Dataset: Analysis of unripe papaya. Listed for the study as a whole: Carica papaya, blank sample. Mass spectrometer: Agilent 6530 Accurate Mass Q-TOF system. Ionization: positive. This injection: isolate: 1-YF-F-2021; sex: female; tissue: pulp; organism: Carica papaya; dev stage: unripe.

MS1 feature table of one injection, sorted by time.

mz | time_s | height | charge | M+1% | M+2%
112.086 | 2411 | 1.7e3 | - | - | -
648.811 | 2414 | 1.9e3 | - | - | -
648.478 | 2415 | 1.6e3 | - | - | -
398.230 | 2416 | 2.5e3 | - | - | -
372.316 | 2416 | 3.5e3 | - | - | -
663.480 | 2416 | 2.8e3 | - | - | -
663.473 | 2417 | 2.8e3 | - | - | -
122.095 | 2418 | 1.6e3 | - | - | -
228.195 | 2418 | 2.6e3 | - | - | -
228.193 | 2421 | 2.0e3 | - | - | -
663.819 | 2422 | 1.7e3 | - | - | -
394.297 | 2425 | 1.8e3 | - | - | -
57.070 | 2425 | 1.6e3 | - | - | -
71.086 | 2426 | 2.9e3 | - | - | -
115.085 | 2426 | 2.6e3 | - | - | -
430.240 | 2426 | 2.1e3 | - | - | -
423.332 | 2426 | 1.6e3 | - | - | -
422.323 | 2427 | 5.3e3 | - | - | -
394.291 | 2427 | 2.1e3 | - | - | -
413.263 | 2427 | 3.8e3 | - | - | -
167.032 | 2428 | 5.4e3 | - | - | -
150.025 | 2428 | 4.3e3 | - | - | -
261.146 | 2429 | 3.9e3 | - | - | -
436.338 | 2429 | 3.0e3 | - | - | -
280.161 | 2429 | 2.3e3 | - | - | -
429.383 | 2429 | 2.2e3 | - | - | -
450.349 | 2429 | 2.1e3 | - | - | -
450.343 | 2430 | 2.4e3 | - | - | -
59.060 | 2430 | 3.4e3 | - | - | -
423.328 | 2430 | 1.7e3 | - | - | -
648.476 | 2432 | 1.9e3 | - | - | -
531.403 | 2432 | 4.2e3 | - | - | -
172.095 | 2436 | 1.9e3 | - | - | -
629.377 | 2436 | 1.8e3 | - | - | -
465.331 | 2436 | 3.2e3 | - | - | -
712.593 | 2436 | 1.6e3 | 1 | 60 | -
226.178 | 2437 | 1.6e3 | - | - | -
450.351 | 2438 | 1.8e3 | - | - | -
472.429 | 2439 | 2.7e3 | 1 | 29 | -
185.115 | 2439 | 4.6e3 | - | - | -
315.250 | 2439 | 2.0e3 | 1 | 27 | -
459.419 | 2439 | 2.8e3 | - | - | -
648.811 | 2439 | 1.9e3 | - | - | -
712.597 | 2440 | 1.8e3 | - | - | -
486.430 | 2441 | 4.9e3 | - | - | -
648.805 | 2442 | 1.7e3 | - | - | -
391.435 | 2443 | 2.5e3 | - | - | -
422.326 | 2443 | 1.6e3 | - | - | -
629.375 | 2444 | 1.7e3 | - | - | -
663.154 | 2445 | 1.7e3 | - | - | -
648.476 | 2445 | 2.0e3 | - | - | -
712.594 | 2446 | 1.8e3 | - | - | -
585.772 | 2447 | 2.1e3 | - | - | -
868.636 | 2447 | 1.7e3 | - | - | -
629.375 | 2447 | 1.7e3 | - | - | -
648.811 | 2449 | 2.1e3 | - | - | -
629.381 | 2449 | 1.8e3 | - | - | -
585.439 | 2449 | 3.2e3 | - | - | -
172.097 | 2449 | 1.7e3 | - | - | -
670.465 | 2451 | 2.0e3 | - | - | -
585.103 | 2452 | 3.4e3 | - | - | -
405.294 | 2455 | 1.6e3 | - | - | -
628.380 | 2458 | 2.7e3 | - | - | -
684.554 | 2458 | 1.9e3 | - | - | -
228.195 | 2458 | 1.7e3 | - | - | -
663.478 | 2458 | 1.7e3 | - | - | -
628.374 | 2459 | 3.0e3 | - | - | -
663.470 | 2459 | 1.8e3 | - | - | -
228.194 | 2459 | 2.3e3 | - | - | -
712.594 | 2459 | 2.0e3 | - | - | -
449.336 | 2460 | 2.7e3 | - | - | -
663.151 | 2461 | 1.8e3 | - | - | -
648.811 | 2461 | 2.0e3 | - | - | -
703.208 | 2462 | 5.1e3 | - | - | -
228.195 | 2462 | 2.2e3 | - | - | -
704.206 | 2463 | 4.1e3 | - | - | -
279.158 | 2464 | 2.1e3 | - | - | -
705.207 | 2464 | 2.0e3 | - | - | -
663.474 | 2467 | 1.6e3 | - | - | -
488.390 | 2467 | 1.8e3 | - | - | -
422.323 | 2468 | 1.8e3 | - | - | -
130.050 | 2470 | 1.7e3 | - | - | -
488.390 | 2473 | 1.7e3 | - | - | -
684.549 | 2475 | 1.9e3 | - | - | -
172.097 | 2477 | 2.2e3 | - | - | -
956.621 | 2479 | 1.9e3 | - | - | -
163.130 | 2479 | 2.9e3 | - | - | -
398.230 | 2480 | 1.9e3 | - | - | -
568.452 | 2481 | 3.9e3 | 1 | 40 | -
798.557 | 2481 | 1.6e3 | - | - | -
228.194 | 2484 | 2.5e3 | - | - | -
675.670 | 2485 | 2.9e3 | 1 | 50 | -
449.342 | 2487 | 1.6e3 | - | - | -
130.049 | 2490 | 1.8e3 | - | - | -
149.022 | 2492 | 2.3e3 | - | - | -
279.157 | 2492 | 1.6e3 | - | - | -
774.557 | 2493 | 3.6e3 | - | - | -
449.342 | 2494 | 1.7e3 | - | - | -
279.157 | 2495 | 1.6e3 | - | - | -
775.562 | 2496 | 1.7e3 | 1 | 48 | -
239.129 | 2501 | 3.0e3 | - | - | -
261.108 | 2505 | 3.7e3 | 1 | 17 | -
112.086 | 2505 | 1.8e3 | - | - | -
516.422 | 2509 | 3.6e3 | - | - | -
922.010 | 2511 | 1.6e3 | - | - | -
537.353 | 2512 | 2.8e3 | 1 | 48 | -
419.316 | 2512 | 1.8e3 | - | - | -
141.114 | 2512 | 1.9e3 | - | - | -
172.099 | 2513 | 1.6e3 | - | - | -
239.129 | 2514 | 4.1e3 | 1 | 20 | -
228.197 | 2514 | 1.7e3 | - | - | -
172.097 | 2515 | 1.7e3 | - | - | -
127.073 | 2515 | 5.7e3 | - | - | -
391.283 | 2515 | 3.8e3 | - | - | -
261.109 | 2515 | 3.4e3 | - | - | -
182.190 | 2515 | 1.6e3 | - | - | -
922.010 | 2516 | 4.3e3 | 1 | 23 | -
121.051 | 2516 | 1.7e3 | - | - | -
171.149 | 2516 | 2.3e3 | - | - | -
230.246 | 2516 | 1.6e3 | - | - | -
118.086 | 2517 | 3.3e3 | - | - | -
172.096 | 2518 | 1.7e3 | - | - | -
537.355 | 2520 | 2.1e3 | - | - | -
261.112 | 2521 | 3.3e3 | - | - | -
163.130 | 2521 | 3.5e3 | - | - | -
239.125 | 2524 | 3.4e3 | - | - | -
261.107 | 2525 | 3.0e3 | - | - | -
118.086 | 2527 | 3.0e3 | - | - | -
228.194 | 2527 | 1.8e3 | - | - | -
171.148 | 2527 | 2.0e3 | - | - | -
163.131 | 2528 | 3.5e3 | - | - | -
228.196 | 2528 | 1.8e3 | - | - | -
261.110 | 2530 | 3.5e3 | - | - | -
516.426 | 2530 | 2.8e3 | - | - | -
163.131 | 2531 | 4.0e3 | - | - | -
172.100 | 2532 | 1.8e3 | - | - | -
171.149 | 2532 | 2.2e3 | - | - | -
239.127 | 2533 | 3.9e3 | - | - | -
171.147 | 2537 | 1.9e3 | - | - | -
172.096 | 2538 | 2.0e3 | - | - | -
114.091 | 2539 | 2.0e3 | - | - | -
144.981 | 2549 | 1.7e3 | - | - | -
182.960 | 2550 | 4.2e3 | - | - | -
241.002 | 2551 | 2.0e3 | - | - | -
111.012 | 2552 | 3.9e3 | - | - | -
922.010 | 2552 | 2.1e3 | 1 | 18 | -
185.066 | 2552 | 1.9e3 | - | - | -
239.129 | 2554 | 3.4e3 | - | - | -
265.015 | 2554 | 3.6e3 | - | - | -
282.030 | 2555 | 1.6e3 | - | - | -
121.051 | 2555 | 3.6e3 | - | - | -
922.010 | 2555 | 4.5e3 | - | - | -
225.988 | 2556 | 4.4e3 | - | - | -
296.942 | 2556 | 2.3e3 | - | - | -
184.965 | 2556 | 2.8e3 | - | - | -
185.066 | 2556 | 1.9e3 | - | - | -
128.025 | 2556 | 2.9e3 | - | - | -
183.963 | 2557 | 2.3e3 | - | - | -
169.052 | 2557 | 2.0e3 | - | - | -
224.990 | 2557 | 3.7e3 | - | - | -
129.022 | 2557 | 2.3e3 | - | - | -
170.049 | 2557 | 1.8e3 | - | - | -
184.969 | 2558 | 2.4e3 | - | - | -
111.010 | 2558 | 5.8e3 | - | - | -
268.947 | 2558 | 1.6e3 | - | - | -
112.007 | 2558 | 4.8e3 | - | - | -
153.033 | 2559 | 2.7e3 | - | - | -
183.965 | 2559 | 2.0e3 | - | - | -
163.075 | 2559 | 3.1e3 | - | - | -
337.968 | 2559 | 1.8e3 | - | - | -
66.020 | 2559 | 2.0e3 | - | - | -
225.989 | 2560 | 3.9e3 | - | - | -
241.004 | 2560 | 3.3e3 | - | - | -
121.051 | 2561 | 2.3e3 | - | - | -
68.983 | 2562 | 1.8e3 | - | - | -
312.921 | 2562 | 1.6e3 | - | - | -
152.037 | 2563 | 3.3e3 | - | - | -
143.001 | 2563 | 3.1e3 | - | - | -
239.128 | 2563 | 2.5e3 | 1 | 25 | -
257.941 | 2564 | 1.8e3 | - | - | -
169.052 | 2564 | 1.7e3 | - | - | -
198.940 | 2565 | 4.7e3 | - | - | -
182.964 | 2566 | 4.8e3 | - | - | -
224.992 | 2566 | 2.4e3 | - | - | -
265.016 | 2566 | 2.3e3 | - | - | -
239.132 | 2567 | 2.2e3 | - | - | -
184.978 | 2567 | 2.6e3 | - | - | -
118.086 | 2567 | 1.6e3 | - | - | -
312.922 | 2568 | 1.7e3 | - | - | -
141.962 | 2568 | 1.6e3 | - | - | -
112.007 | 2568 | 3.8e3 | - | - | -
225.992 | 2569 | 1.7e3 | - | - | -
239.967 | 2570 | 4.0e3 | - | - | -
184.982 | 2570 | 2.7e3 | - | - | -
257.942 | 2570 | 2.1e3 | - | - | -
239.127 | 2570 | 2.0e3 | - | - | -
265.014 | 2570 | 1.7e3 | - | - | -
225.988 | 2571 | 1.9e3 | - | - | -
141.958 | 2571 | 1.7e3 | - | - | -
198.938 | 2571 | 5.6e3 | 1 | 18 | -
